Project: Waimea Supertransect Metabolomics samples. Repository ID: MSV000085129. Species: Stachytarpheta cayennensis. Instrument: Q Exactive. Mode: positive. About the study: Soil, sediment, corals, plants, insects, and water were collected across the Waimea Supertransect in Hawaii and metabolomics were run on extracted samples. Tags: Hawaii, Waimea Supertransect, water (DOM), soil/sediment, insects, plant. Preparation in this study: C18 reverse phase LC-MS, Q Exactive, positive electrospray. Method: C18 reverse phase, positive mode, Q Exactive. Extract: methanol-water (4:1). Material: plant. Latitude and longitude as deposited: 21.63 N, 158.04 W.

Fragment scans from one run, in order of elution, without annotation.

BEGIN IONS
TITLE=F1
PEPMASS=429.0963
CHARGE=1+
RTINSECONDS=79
237.034 100
161.019 52
191.029 11
147.039 11
229.101 9
175.034 9
118.972 6
237.000 5
120.987 4
132.987 3
163.034 1
257.096 1
291.101 1
217.047 1
163.054 1
227.084 1
273.092 1
335.092 1
END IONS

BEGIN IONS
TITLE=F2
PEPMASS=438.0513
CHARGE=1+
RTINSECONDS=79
220.003 100
319.983 67
90.948 46
194.024 36
290.045 35
203.000 35
219.968 31
173.997 27
321.997 26
247.998 24
259.998 24
130.979 24
245.982 23
131.950 22
228.044 22
246.990 22
319.946 20
159.010 19
176.013 19
185.997 18
149.961 16
217.987 16
161.961 16
105.935 16
148.953 16
286.050 15
286.014 15
204.008 15
106.943 14
275.992 14
132.958 13
175.005 13
107.951 13
337.994 13
145.966 13
227.037 12
END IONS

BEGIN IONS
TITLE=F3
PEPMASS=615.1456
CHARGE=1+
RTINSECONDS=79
249.028 100
307.033 77
208.997 42
132.981 38
423.083 36
150.991 32
190.986 31
231.017 24
129.022 21
114.970 20
147.033 18
205.039 12
347.065 12
325.043 10
267.039 10
187.027 7
306.998 7
289.057 6
365.075 5
303.076 4
245.034 4
143.002 4
361.080 4
191.023 4
263.044 3
173.012 3
248.990 3
169.002 3
144.981 3
165.044 3
159.032 3
217.075 2
205.002 2
223.049 2
219.018 2
162.991 2
END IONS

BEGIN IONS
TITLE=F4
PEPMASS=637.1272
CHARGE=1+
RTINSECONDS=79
311.041 100
445.065 86
369.047 76
271.010 68
223.062 45
293.031 41
252.999 39
154.962 22
307.046 18
387.057 17
383.062 15
181.015 14
329.015 12
325.056 9
241.073 8
194.994 8
329.052 7
213.005 6
172.973 6
289.021 6
209.011 5
369.011 5
347.029 4
445.126 3
199.026 3
263.022 3
593.298 3
227.021 3
402.044 3
195.030 2
514.196 2
609.513 2
328.983 2
228.045 2
79.949 2
END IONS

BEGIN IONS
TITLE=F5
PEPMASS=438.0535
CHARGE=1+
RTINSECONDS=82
220.003 100
319.983 60
90.948 53
219.968 46
319.946 31
194.024 31
290.045 30
203.000 30
145.966 28
259.998 27
321.999 27
149.961 24
176.013 23
130.979 22
286.014 20
106.943 20
161.961 20
246.991 20
131.951 19
245.983 19
173.998 19
105.935 18
247.998 18
185.997 18
286.051 18
107.951 17
228.045 16
217.988 15
201.993 15
337.994 15
204.008 14
89.940 14
191.972 14
187.941 14
275.992 13
257.983 13
END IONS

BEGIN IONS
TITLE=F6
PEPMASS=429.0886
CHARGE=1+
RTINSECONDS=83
237.034 100
161.018 48
147.039 11
237.000 10
191.029 9
175.034 7
132.988 5
267.085 4
118.972 4
120.988 4
229.102 4
217.046 3
249.074 2
257.097 2
87.081 1
411.199 1
103.013 1
86.061 1
380.049 1
227.084 1
383.067 1
133.076 1
163.034 1
265.801 1
176.075 1
END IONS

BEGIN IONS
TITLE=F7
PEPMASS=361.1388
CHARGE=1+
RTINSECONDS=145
361.139 100
343.127 92
179.055 51
325.115 44
155.070 35
199.060 33
295.104 27
140.047 18
307.106 14
178.047 13
294.097 10
217.022 6
123.045 6
98.960 6
END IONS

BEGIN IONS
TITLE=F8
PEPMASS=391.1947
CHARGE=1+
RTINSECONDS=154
149.023 100
391.195 93
167.034 8
296.904 4
333.358 2
373.317 1
110.032 1
90.876 1
END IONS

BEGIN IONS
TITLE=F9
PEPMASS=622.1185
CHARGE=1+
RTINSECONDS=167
209.081 100
410.029 48
307.998 40
275.992 38
277.000 30
191.071 22
177.055 21
263.971 17
235.977 15
195.064 14
378.025 11
396.034 10
322.014 9
185.961 9
215.972 9
311.992 6
321.006 6
287.992 5
249.149 5
149.060 5
340.024 5
159.044 4
268.004 4
442.058 4
135.044 4
622.121 4
234.990 4
266.997 4
302.011 4
360.012 4
289.001 4
169.967 3
304.003 3
503.085 3
173.963 3
209.961 3
END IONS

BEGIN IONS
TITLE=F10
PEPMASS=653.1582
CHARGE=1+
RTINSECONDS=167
261.028 100
279.038 69
411.198 54
321.049 53
219.017 48
469.103 46
607.158 39
158.997 36
445.101 22
98.976 21
201.008 19
185.013 19
265.039 18
385.082 17
307.048 16
243.018 16
487.113 16
455.155 16
349.060 13
511.109 13
223.027 13
251.023 13
325.060 12
237.027 11
451.084 10
283.049 10
275.022 10
561.089 9
409.081 9
363.060 9
269.031 8
515.567 7
110.976 7
296.749 6
93.982 6
END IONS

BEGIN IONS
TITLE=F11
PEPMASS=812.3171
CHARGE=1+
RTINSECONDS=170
209.081 100
177.055 25
191.070 15
195.065 14
149.060 7
227.091 2
121.065 1
135.044 1
159.044 1
371.133 1
END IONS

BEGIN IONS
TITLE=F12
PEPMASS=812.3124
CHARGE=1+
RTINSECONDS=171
209.081 100
177.055 26
191.070 15
195.065 13
149.060 8
227.091 2
135.044 1
159.044 1
371.134 1
121.065 1
END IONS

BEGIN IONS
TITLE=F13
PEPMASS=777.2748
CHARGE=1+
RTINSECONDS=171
371.168 100
209.081 44
195.065 25
191.070 24
177.055 23
429.138 13
149.059 5
339.108 4
159.044 4
341.157 4
210.084 3
313.126 3
192.075 2
131.049 2
133.065 2
487.152 1
739.083 1
611.333 1
614.484 1
627.143 1
281.711 1
105.070 1
103.998 1
END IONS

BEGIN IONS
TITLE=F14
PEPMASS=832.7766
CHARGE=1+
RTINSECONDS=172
209.081 100
210.084 42
211.086 19
429.136 17
177.055 15
426.128 11
195.065 10
427.124 7
178.058 6
191.070 5
149.060 4
196.069 4
227.091 3
445.102 3
327.091 2
179.060 2
192.073 2
228.094 1
197.071 1
150.063 1
217.047 1
265.039 1
336.096 1
135.044 1
307.048 1
212.089 1
409.111 1
END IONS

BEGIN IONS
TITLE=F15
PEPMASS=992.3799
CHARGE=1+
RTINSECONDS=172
209.081 100
177.055 19
191.070 14
195.065 11
149.059 6
227.091 2
85.029 2
121.065 1
145.050 1
135.044 1
159.044 1
END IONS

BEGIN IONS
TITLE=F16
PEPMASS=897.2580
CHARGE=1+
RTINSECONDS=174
445.102 100
491.108 62
265.039 59
283.049 56
427.090 55
307.050 45
251.023 43
325.059 34
377.054 32
233.012 25
349.059 23
223.028 19
219.019 15
199.028 14
367.072 11
181.017 10
241.039 9
303.038 9
158.997 9
841.938 8
275.022 7
351.039 7
395.065 7
201.008 7
209.080 7
491.214 7
269.034 6
635.163 6
247.011 6
337.059 6
331.293 5
100.022 5
98.977 5
289.032 5
END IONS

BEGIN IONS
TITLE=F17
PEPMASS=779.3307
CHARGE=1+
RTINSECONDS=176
373.183 100
429.137 19
365.121 11
301.126 9
163.075 6
373.135 5
251.079 4
282.802 4
643.283 4
199.010 3
END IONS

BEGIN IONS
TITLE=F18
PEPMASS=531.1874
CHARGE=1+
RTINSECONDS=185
355.173 100
231.138 96
232.146 93
213.127 91
175.148 28
201.127 27
177.164 12
203.053 11
201.037 11
369.152 10
193.159 9
85.029 7
347.095 7
185.132 6
232.168 5
140.068 5
97.029 4
121.102 4
170.107 3
81.071 3
105.070 3
187.112 3
141.018 3
133.028 3
133.050 3
195.064 3
216.115 2
156.880 2
143.019 2
END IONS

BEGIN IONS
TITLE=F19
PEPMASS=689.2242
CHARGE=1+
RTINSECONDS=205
451.144 100
689.227 88
177.054 16
327.161 14
265.111 10
387.181 9
654.708 8
297.102 8
85.029 7
651.488 7
260.815 7
307.302 6
299.340 6
END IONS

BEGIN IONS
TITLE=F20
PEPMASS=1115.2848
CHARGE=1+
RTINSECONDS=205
469.113 100
163.039 81
451.102 40
315.050 23
121.029 22
325.091 12
97.029 7
269.044 6
289.071 5
287.054 4
145.028 4
85.029 4
313.070 3
181.049 3
645.143 3
307.081 2
135.044 2
468.100 2
243.064 2
433.090 2
271.060 2
467.096 2
437.085 1
89.039 1
436.077 1
117.033 1
111.044 1
END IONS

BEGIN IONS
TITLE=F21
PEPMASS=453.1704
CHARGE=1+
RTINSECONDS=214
453.169 100
291.121 31
203.053 20
409.183 16
247.131 8
291.157 6
273.148 5
183.065 4
277.177 3
185.042 3
209.082 2
210.086 2
155.071 2
229.121 2
435.200 2
123.045 2
181.086 2
273.111 2
95.086 1
143.032 1
95.050 1
224.064 1
167.071 1
203.105 1
177.056 1
93.071 1
259.167 1
181.051 1
225.077 1
247.154 1
163.040 1
85.029 1
105.070 1
261.183 1
123.081 1
391.354 1
END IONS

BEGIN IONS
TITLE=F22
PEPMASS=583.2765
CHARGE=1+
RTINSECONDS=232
583.273 100
177.055 41
405.225 34
407.241 26
178.058 24
145.028 14
203.053 8
146.032 7
423.235 5
201.037 5
403.209 5
137.060 4
81.071 3
85.029 2
127.039 2
179.071 2
117.034 2
167.071 2
201.054 2
191.071 2
95.086 2
161.061 2
151.075 1
147.045 1
195.066 1
326.111 1
119.049 1
151.039 1
97.029 1
162.067 1
109.029 1
338.108 1
180.074 1
149.060 1
105.019 1
337.107 1
END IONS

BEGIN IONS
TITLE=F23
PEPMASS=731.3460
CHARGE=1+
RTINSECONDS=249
641.313 100
731.347 96
271.060 23
469.206 17
413.177 11
569.294 9
163.076 7
553.277 6
93.070 6
246.937 6
230.019 6
110.960 5
263.850 5
END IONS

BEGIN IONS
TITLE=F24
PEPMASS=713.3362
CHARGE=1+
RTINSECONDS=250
713.329 100
695.325 12
469.204 12
467.190 12
177.055 9
147.045 7
267.090 7
163.076 5
178.059 5
107.086 4
85.029 4
249.111 4
97.030 4
375.675 3
159.082 3
176.971 3
84.892 3
END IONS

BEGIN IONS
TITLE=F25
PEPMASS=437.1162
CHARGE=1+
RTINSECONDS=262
345.028 100
327.017 48
229.047 23
363.039 8
197.021 5
405.094 5
231.063 5
309.006 5
368.044 4
373.023 4
350.034 4
355.012 4
198.028 3
373.069 2
250.178 2
199.036 2
377.097 2
END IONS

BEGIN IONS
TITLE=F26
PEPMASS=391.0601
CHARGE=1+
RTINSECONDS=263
345.028 100
327.017 51
149.023 44
363.039 9
309.006 6
368.044 5
350.034 5
167.035 3
163.076 1
END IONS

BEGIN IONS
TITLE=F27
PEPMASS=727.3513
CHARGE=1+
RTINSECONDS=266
727.350 100
695.321 16
501.231 12
467.189 10
469.207 8
720.826 5
566.925 5
504.774 5
381.234 5
389.266 4
107.086 4
END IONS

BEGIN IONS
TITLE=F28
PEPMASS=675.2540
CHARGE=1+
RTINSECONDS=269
675.249 100
497.182 18
644.251 12
657.255 8
643.236 5
557.209 4
654.026 3
555.193 3
496.171 3
307.850 2
105.918 2
END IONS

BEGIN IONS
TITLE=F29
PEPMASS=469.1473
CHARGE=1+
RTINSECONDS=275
245.078 100
229.047 44
469.145 38
217.083 29
451.137 23
437.119 22
213.051 18
405.094 14
198.028 13
373.068 11
231.064 9
197.022 9
419.109 8
423.142 8
377.100 5
395.149 4
405.310 4
391.116 4
243.062 4
203.933 3
END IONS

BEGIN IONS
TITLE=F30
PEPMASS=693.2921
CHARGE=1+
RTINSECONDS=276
467.189 100
649.279 68
279.232 17
85.029 17
119.087 14
92.907 14
END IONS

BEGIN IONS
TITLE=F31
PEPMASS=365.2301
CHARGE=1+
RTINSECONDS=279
365.229 100
190.062 11
263.126 6
175.038 4
327.880 4
300.718 4
89.061 3
205.084 3
162.919 3
93.089 3
END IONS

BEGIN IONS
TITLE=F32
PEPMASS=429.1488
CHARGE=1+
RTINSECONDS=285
191.070 100
159.044 30
221.081 28
189.055 27
397.128 26
190.062 25
365.102 18
161.060 6
347.091 5
175.039 5
193.086 5
337.107 4
131.049 3
207.065 3
379.118 3
319.096 3
305.080 3
119.086 2
277.086 2
165.091 2
287.070 2
309.112 2
217.047 1
129.034 1
333.076 1
249.093 1
147.044 1
END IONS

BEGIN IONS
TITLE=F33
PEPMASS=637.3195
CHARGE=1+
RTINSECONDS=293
637.319 100
439.195 24
191.071 10
135.116 4
556.790 4
338.219 4
335.403 4
100.975 3
END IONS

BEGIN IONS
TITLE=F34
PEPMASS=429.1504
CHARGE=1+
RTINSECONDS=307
191.070 100
190.063 30
159.044 30
189.055 28
397.128 28
221.081 27
365.102 23
217.047 9
347.092 6
175.039 5
161.060 5
249.073 4
337.109 3
379.120 3
207.066 3
367.706 3
287.069 3
96.962 3
119.086 3
119.139 2
144.032 2
232.263 2
194.917 2
END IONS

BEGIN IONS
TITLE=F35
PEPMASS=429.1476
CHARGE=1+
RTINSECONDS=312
191.070 100
189.055 34
159.044 34
190.062 34
221.081 33
397.128 31
365.102 22
217.047 14
161.060 6
193.086 6
175.039 5
319.095 5
379.117 5
347.090 4
147.045 4
337.107 3
358.850 3
287.216 3
321.303 3
249.071 3
278.325 3
383.443 3
303.280 3
179.010 3
84.081 3
END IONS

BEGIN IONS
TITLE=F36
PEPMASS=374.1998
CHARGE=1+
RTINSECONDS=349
315.163 100
333.174 98
351.185 18
356.188 8
201.157 4
END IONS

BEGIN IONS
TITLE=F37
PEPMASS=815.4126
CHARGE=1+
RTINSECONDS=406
747.429 100
469.203 15
273.108 14
299.072 12
519.292 10
559.280 7
411.685 7
219.253 7
135.178 6
75.035 5
END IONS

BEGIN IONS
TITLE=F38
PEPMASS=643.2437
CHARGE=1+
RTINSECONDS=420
583.219 100
643.247 76
555.222 28
441.193 14
496.169 12
615.242 5
467.172 5
469.190 4
439.140 4
587.250 3
532.704 3
539.058 3
END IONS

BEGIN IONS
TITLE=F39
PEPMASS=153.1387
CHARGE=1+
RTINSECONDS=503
153.139 100
89.003 17
117.960 9
112.018 7
98.008 5
135.970 4
101.012 4
140.976 2
100.015 2
79.997 1
88.005 1
118.968 1
112.087 1
115.964 1
END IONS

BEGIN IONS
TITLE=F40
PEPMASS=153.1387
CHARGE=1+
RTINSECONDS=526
153.139 100
89.003 12
117.960 5
112.018 4
98.008 4
101.012 3
135.970 2
140.976 2
112.087 1
100.014 1
79.997 1
END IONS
